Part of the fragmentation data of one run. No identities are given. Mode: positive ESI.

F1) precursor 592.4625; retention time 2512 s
mass/charge	184.053	240.171	241.143	407.213	451.723	476.473	505.409	510.318	515.472	518.161	531.373	532.384	533.444	534.312	549.298	550.318	557.324	565.780	573.472	574.399	575.533	584.111
Int.	21	15	11	15	9	10	31	13	17	12	13	14	27	24	14	17	9	10	25	100	87	63

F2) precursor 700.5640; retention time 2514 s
mass/charge	184.018	241.077	364.143	371.301	514.365	520.540	538.632	597.669	604.192	606.734	610.843	615.552	640.702	641.476	642.404	644.335	657.377	682.555	683.514	691.732
Int.	18	2	5	4	2	15	10	2	4	3	3	8	5	8	4	2	3	100	11	3

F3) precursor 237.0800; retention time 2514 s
mass/charge	116.967	134.977	152.987	195.033	237.080
Int.	79	10	3	100	7

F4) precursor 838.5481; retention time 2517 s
mass/charge	208.040	588.348	620.412	653.639	655.383	698.088	700.616	724.353	740.714	751.636	753.558	756.582	758.550	778.587	779.603	782.495	783.397	802.458	803.593	820.678	821.798	834.222
Int.	23	19	36	50	39	13	15	15	30	21	17	26	100	28	51	35	15	16	12	66	34	27

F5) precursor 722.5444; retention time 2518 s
mass/charge	184.071	185.074	186.075	722.544
Int.	14	1	1	100

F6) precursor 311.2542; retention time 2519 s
mass/charge	93.069	95.084	97.064	97.100	107.084	109.100	111.079	111.115	121.099	123.115	125.094	135.115	137.131	139.110	149.130	153.125	163.146	219.207	237.218	252.204	253.886	311.254
Int.	19	44	9	35	22	27	8	13	52	14	8	41	11	7	21	5	9	9	8	5	6	100

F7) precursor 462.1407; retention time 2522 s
mass/charge	149.073	235.169	355.794	367.433	377.045	390.286	391.276	402.135	404.064	416.325	418.690	420.078	421.813	425.667	443.281	444.439	445.191	446.144	453.781
Int.	2	2	6	2	4	2	4	7	3	3	2	4	5	4	5	16	100	3	2

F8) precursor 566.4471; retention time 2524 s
mass/charge	104.106	124.998	184.071	566.447
Int.	100	4	20	34

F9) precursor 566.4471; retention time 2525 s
mass/charge	184.092	330.263	336.206	352.298	371.066	372.192	373.955	383.664	388.371	413.396	421.331	459.353	490.533	503.244	505.506	506.515	507.385	508.362	510.241	522.111	548.528	549.495
Int.	10	9	19	10	7	19	11	8	8	9	8	7	11	17	14	13	17	12	59	8	100	58

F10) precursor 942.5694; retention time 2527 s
mass/charge	422.330	505.989	581.668	679.468	680.282	768.517	780.428	806.725	812.633	822.718	831.646	839.537	846.903	855.620	857.782	880.584	884.717	914.216	916.584	924.026	924.669	933.982
Int.	25	51	29	38	45	38	79	25	61	66	43	26	24	93	52	51	32	57	51	61	100	43

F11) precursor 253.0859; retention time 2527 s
mass/charge	95.084	108.925	109.100	116.966	123.079	123.115	126.935	132.961	138.991	150.953	150.971	168.982	193.000	195.033	196.166	197.114	211.028	227.035	229.920	235.179	235.200	239.915
Int.	14	100	16	66	5	8	14	23	6	21	6	76	13	36	6	6	6	7	53	5	5	12

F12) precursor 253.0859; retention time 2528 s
mass/charge	59.061	99.036	109.110	111.090	147.134	151.089	153.176	165.127	169.017	174.908	176.987	179.181	193.009	194.983	197.099	207.159	209.146	211.017	217.159	225.218	235.127	236.254
Int.	20	2	5	5	3	4	4	2	9	5	6	3	44	100	4	10	4	88	15	6	76	4

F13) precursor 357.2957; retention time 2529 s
mass/charge	115.038	227.922	266.995	267.964	267.996	268.992	270.972	285.007	286.007	287.003	288.004	316.854	326.850	341.030
Int.	25	3	3	16	3	11	4	24	17	100	8	45	11	4

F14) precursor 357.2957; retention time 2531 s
mass/charge	113.128	114.950	133.061	191.103	194.046	213.128	227.146	231.256	244.178	245.160	265.267	266.948	267.967	269.083	269.939	285.174	296.217	297.241	299.121	315.284	339.277	340.366
Int.	21	46	20	5	2	2	15	4	3	100	5	10	8	20	7	3	3	6	2	4	21	9

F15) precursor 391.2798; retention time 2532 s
mass/charge	113.084	148.992	166.983	251.091	261.032	279.130	373.306
Int.	33	78	20	2	25	100	6

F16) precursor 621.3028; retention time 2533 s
mass/charge	147.115	159.078	189.161	193.039	213.161	215.140	223.049	241.192	243.171	244.994	271.202	279.111	295.106	321.025	335.173	377.087	397.054	433.148	453.117	509.178	565.241	621.302
Int.	3	4	2	2	3	10	11	2	3	2	21	16	2	2	13	4	2	26	13	26	4	100

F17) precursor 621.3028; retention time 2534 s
mass/charge	215.126	241.253	271.176	279.077	335.138	377.187	433.248	453.172	509.198	565.270	603.694
Int.	3	8	12	6	18	2	18	4	33	100	2

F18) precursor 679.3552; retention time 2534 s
mass/charge	101.009	122.978	124.998	133.084	139.025	184.071	184.223	185.074	186.075	291.228	292.226	295.882	306.805	310.675	432.961	611.606	629.367	636.741
Int.	4	5	8	6	5	100	5	14	12	5	4	4	4	5	4	4	4	5

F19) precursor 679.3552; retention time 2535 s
mass/charge	184.096	185.080	295.169	327.282	413.376	444.371	457.364	465.434	489.783	561.326	585.616	592.449	593.691	619.268	621.534	623.377	643.385	649.574	652.435	660.533	661.522	662.602
Int.	34	7	9	9	8	7	9	8	17	8	9	7	8	15	11	8	8	7	13	7	64	100

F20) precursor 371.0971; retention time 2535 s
mass/charge	101.058	111.043	116.967	118.982	149.043	159.013	184.853	192.895	195.033	266.996	268.946	268.973	281.047	285.006	299.058	310.992	355.065
Int.	2	2	51	3	5	3	3	2	100	12	7	4	7	70	7	3	10

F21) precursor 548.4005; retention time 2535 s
mass/charge	155.008	376.389	394.399	474.364	530.390	548.399
Int.	6	100	49	14	24	25

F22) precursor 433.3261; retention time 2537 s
mass/charge	98.983	149.021	208.950	210.947	212.944
Int.	100	29	11	16	2

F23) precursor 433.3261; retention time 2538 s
mass/charge	99.117	127.051	141.066	148.965	208.852	210.871	275.037	289.137	293.135	307.215	318.947	320.889	321.970	322.920	323.940	415.374	416.342
Int.	5	32	36	3	7	11	41	26	24	16	15	100	3	76	3	3	5

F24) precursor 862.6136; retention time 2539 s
mass/charge	355.221	402.800	450.096	454.424	461.255	505.232	520.661	523.367	538.503	563.498	602.586	644.928	649.517	677.702	679.547	719.213	724.641	775.531	777.658	803.530	844.655	845.543
Int.	7	7	9	7	10	9	25	14	10	8	8	11	9	16	7	9	13	68	8	13	100	13

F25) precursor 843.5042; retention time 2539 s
mass/charge	95.084	120.965	121.099	135.115	176.990	184.071	195.000	283.015	339.285	361.266	385.268	407.250	425.261	441.233	459.242	487.215	505.225	507.238	843.500
Int.	2	58	3	2	2	11	12	4	100	12	71	93	3	3	53	5	88	2	2

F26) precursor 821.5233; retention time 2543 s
mass/charge	95.084	120.965	122.105	162.875	184.070	197.121	286.023	293.225	304.008	311.232	327.933	332.408	339.284	385.268	390.439	403.281	428.394	483.242	636.139	638.474	723.532	734.500
Int.	9	8	5	7	63	5	5	10	5	29	7	5	100	28	5	6	6	6	5	8	8	19

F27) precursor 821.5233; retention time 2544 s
mass/charge	265.114	339.343	385.240	460.385	482.242	483.273	484.434	547.245	603.440	618.808	636.588	637.425	675.717	678.044	723.610	734.592	761.361	762.604	764.111	793.727	803.589	804.459
Int.	10	48	63	9	14	70	8	11	14	8	22	10	9	8	23	85	14	21	12	19	100	11

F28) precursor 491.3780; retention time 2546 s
mass/charge	119.047	155.107	219.149	252.303	297.043	345.273	357.287	361.427	369.422	394.346	397.456	399.288	406.760	420.249	427.696	430.860	433.441	435.332	448.260	469.374	473.389	474.396
Int.	4	4	4	11	4	6	6	6	6	7	4	5	6	5	5	14	19	10	4	8	100	33

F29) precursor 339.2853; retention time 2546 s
mass/charge	93.069	95.084	97.064	97.100	107.084	109.100	111.079	111.115	121.100	123.115	125.094	135.115	137.130	139.110	149.130	151.146	153.125	163.146	177.161	247.239	265.249	339.285
Int.	4	16	3	11	5	11	3	6	12	5	2	13	2	2	7	2	2	3	2	5	6	100

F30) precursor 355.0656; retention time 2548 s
mass/charge	103.044	175.144	255.130	266.944	268.034	284.983	299.148	309.222	336.410	337.252	338.375	339.108
Int.	7	5	3	100	3	8	4	2	4	13	5	3

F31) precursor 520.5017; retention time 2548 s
mass/charge	252.265	256.260	264.265	282.276	464.272	502.491	520.505
Int.	12	2	100	22	3	2	3

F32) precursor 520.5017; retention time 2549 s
mass/charge	264.251	265.306	282.196	464.241	490.485	502.518	503.388	504.416
Int.	84	2	8	6	14	100	29	2

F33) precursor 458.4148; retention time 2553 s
mass/charge	98.095	116.106	156.136	174.147	325.306	440.405	458.415
Int.	3	3	16	100	54	5	90

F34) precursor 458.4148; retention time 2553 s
mass/charge	156.104	174.109	325.314	326.250	440.446
Int.	5	47	100	3	11

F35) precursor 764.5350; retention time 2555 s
mass/charge	184.005	339.347	578.618	579.612	581.378	623.544	666.584	667.634	678.672	679.716	682.512	701.312	704.370	705.504	706.570	707.323	721.431	728.325	729.505	746.653	747.590	764.535
Int.	13	8	3	16	4	100	3	5	4	3	3	3	4	9	8	4	3	4	3	43	9	19

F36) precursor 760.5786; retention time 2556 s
mass/charge	183.938	496.379	522.474	575.554	601.523	619.517	742.582	743.523
Int.	60	2	3	3	7	100	22	2

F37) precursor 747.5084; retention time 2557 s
mass/charge	184.050	185.087	311.246	313.319	364.179	548.457	606.759	687.645	688.545	689.553	711.540	717.061	729.691	730.539
Int.	100	9	3	3	2	2	5	5	6	2	3	2	13	3

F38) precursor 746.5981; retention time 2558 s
mass/charge	183.993	364.315	383.294	547.432	561.578	563.618	605.581	672.277	687.502	688.418	703.470	728.644	729.692
Int.	100	7	4	5	3	3	12	2	8	2	3	12	4

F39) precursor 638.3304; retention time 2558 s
mass/charge	95.024	99.113	104.972	141.942	144.864	184.070	245.306	283.259	311.291	337.017	338.023	393.081	394.085	469.102	470.120	525.169	526.176	546.895	581.233	582.237
Int.	2	3	2	2	2	9	2	6	6	6	5	10	10	3	5	11	40	3	12	100

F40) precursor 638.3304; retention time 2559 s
mass/charge	492.380	526.274	581.354	582.281	582.963	606.634	620.657	621.584	629.518
Int.	2	6	12	100	4	2	8	21	2

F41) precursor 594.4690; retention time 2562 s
mass/charge	104.106	105.109	106.109	124.998	184.071	185.074	186.075	594.468
Int.	100	27	3	4	20	5	2	41

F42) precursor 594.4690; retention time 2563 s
mass/charge	184.148	234.237	449.358	496.562	502.327	509.176	524.304	531.306	532.362	533.484	535.242	536.430	548.908	551.191	555.734	558.354	559.398	576.317	577.454	578.360	584.369	585.610
Int.	7	6	7	7	6	8	7	9	10	28	18	10	16	7	6	11	8	75	100	11	11	9

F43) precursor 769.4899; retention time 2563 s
mass/charge	120.964	135.115	146.979	184.071	185.075	195.000	215.231	311.254	313.270	333.235	337.269	339.284	359.250	361.266	413.199	431.211	433.226	441.232	457.226	459.242	564.538	710.506
Int.	79	3	6	64	7	11	2	100	28	14	21	100	6	13	4	86	20	3	18	76	2	6

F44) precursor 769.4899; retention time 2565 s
mass/charge	184.123	311.310	361.328	431.206	433.261	457.314	458.252	459.248	513.465	709.704	710.588	751.664
Int.	3	4	2	66	22	17	2	100	3	3	14	13

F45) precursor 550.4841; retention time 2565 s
mass/charge	93.069	95.084	96.088	97.100	107.084	109.100	110.103	111.115	121.100	123.115	135.115	136.118	137.131	149.130	376.389	377.392	378.395	394.398	395.403	396.405	476.371	550.489
Int.	13	92	19	33	12	53	12	18	30	27	33	8	9	12	30	26	100	10	8	39	10	22

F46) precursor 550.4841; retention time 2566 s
mass/charge	221.115	237.169	239.247	240.273	265.257	266.299	369.162	394.457	395.431	396.471	476.582	490.454	507.416	532.412	533.293	541.938
Int.	6	5	4	2	7	6	5	3	3	17	3	2	8	100	30	3

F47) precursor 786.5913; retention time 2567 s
mass/charge	183.986	184.961	461.371	475.158	476.278	503.364	504.461	508.517	520.355	522.488	560.466	568.524	588.645	601.961	645.588	663.435	701.544	727.585	736.627	740.847	751.788	768.551
Int.	100	3	4	5	6	3	6	3	11	7	3	5	3	3	4	3	3	10	3	3	3	42

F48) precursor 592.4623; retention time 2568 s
mass/charge	104.106	124.998	184.071	592.461
Int.	100	4	18	40

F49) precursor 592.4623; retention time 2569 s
mass/charge	184.038	198.941	217.123	253.206	391.472	505.346	507.187	515.447	529.228	531.389	532.401	533.549	534.467	537.029	540.234	557.449	573.544	574.540	575.383	576.448	583.930	592.458
Int.	28	5	4	5	11	9	4	21	4	92	23	40	5	6	5	4	6	100	26	4	22	94

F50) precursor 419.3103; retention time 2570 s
mass/charge	127.044	148.961	261.061	275.062	293.141	401.323
Int.	30	28	2	100	15	10

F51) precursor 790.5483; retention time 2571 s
mass/charge	184.169	227.217	435.266	437.351	453.407	461.263	461.994	463.325	479.234	505.455	591.592	604.667	605.618	607.235	649.542	666.768	715.772	731.628	747.783	758.525	772.659	773.653
Int.	18	5	35	13	5	5	4	30	5	4	5	3	100	6	17	4	5	21	6	3	26	13

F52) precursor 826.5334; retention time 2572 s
mass/charge	184.037	262.080	508.427	606.549	619.650	630.771	633.022	640.456	641.639	674.541	686.563	725.578	739.579	742.053	746.369	752.466	767.469	785.393	796.249	799.404	808.569	809.578
Int.	57	10	16	61	11	12	8	7	30	10	9	17	30	13	16	11	98	9	9	10	100	21

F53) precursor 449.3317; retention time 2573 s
mass/charge	141.134	152.098	192.140	195.049	255.261	298.272	331.409	337.405	361.447	375.200	389.142	393.222	394.117	405.166	407.290	408.116	419.038	431.415	432.829	437.684	438.952	440.451
Int.	8	6	20	12	7	18	8	9	8	12	9	95	16	8	8	15	10	100	11	18	11	15

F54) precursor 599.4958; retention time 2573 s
mass/charge	91.053	93.069	95.084	97.100	105.069	107.084	109.100	111.115	119.084	121.100	123.115	133.100	135.115	137.131	147.115	149.130	161.131	163.146	175.146	263.233	339.285	599.494
Int.	10	25	53	14	15	23	37	6	20	34	21	13	26	11	11	14	12	10	12	10	7	100

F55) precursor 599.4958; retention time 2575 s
mass/charge	145.054	159.074	201.223	243.242	263.147	265.239	313.134	317.248	319.277	337.275	339.336	345.291	349.230	425.379	487.396	514.516	525.671	539.432	543.097	581.405	582.403	591.055
Int.	10	12	17	26	24	19	14	11	47	29	100	22	12	11	12	11	25	27	18	62	31	45

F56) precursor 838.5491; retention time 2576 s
mass/charge	183.972	309.343	453.453	504.187	540.252	556.185	559.663	601.435	620.363	653.561	655.760	660.028	671.301	697.792	735.480	741.049	751.454	778.182	778.877	779.759	791.701	820.663
Int.	10	12	14	11	26	8	8	9	40	35	8	14	13	9	24	9	44	18	27	100	8	24

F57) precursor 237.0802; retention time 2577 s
mass/charge	116.967	134.977	152.987	195.033	237.080
Int.	100	10	3	78	2

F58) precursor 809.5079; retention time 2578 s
mass/charge	112.986	146.980	184.071	185.073	330.021	356.893	496.394	604.540	626.508	632.857	657.821	658.046	705.049
Int.	3	20	100	10	4	4	5	7	16	3	5	5	4

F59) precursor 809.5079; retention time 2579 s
mass/charge	184.012	413.028	453.139	463.269	471.148	481.359	497.285	616.270	625.759	686.359	694.602	711.436	717.223	722.416	724.431	747.761	750.627	768.504	779.615	791.651	792.614	806.838
Int.	12	11	8	7	7	9	8	9	9	7	7	16	8	13	55	8	100	9	7	38	8	7

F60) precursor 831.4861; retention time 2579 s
mass/charge	184.071	265.005	283.015	549.480	571.461
Int.	11	4	100	27	3

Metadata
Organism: Homo sapiens
Instrument: LTQ Orbitrap Velos
Study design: Human Calu-3 lung cells were infected with pandemic H1N1 influenza virus (Cal04) or mock-infected, and lipids were profiled over a time course. Five biological replicates per condition and time point were collected.
Sample: strain: Calu-3; material: cultured lung cells, lipid extract; method: lipidomics LC-MS/MS, positive mode, C18 column, LTQ Orbitrap Velos; treatment: mock infection; extract: MPLEx chloroform/methanol, organic phase (lipids); time: 24 h
Project: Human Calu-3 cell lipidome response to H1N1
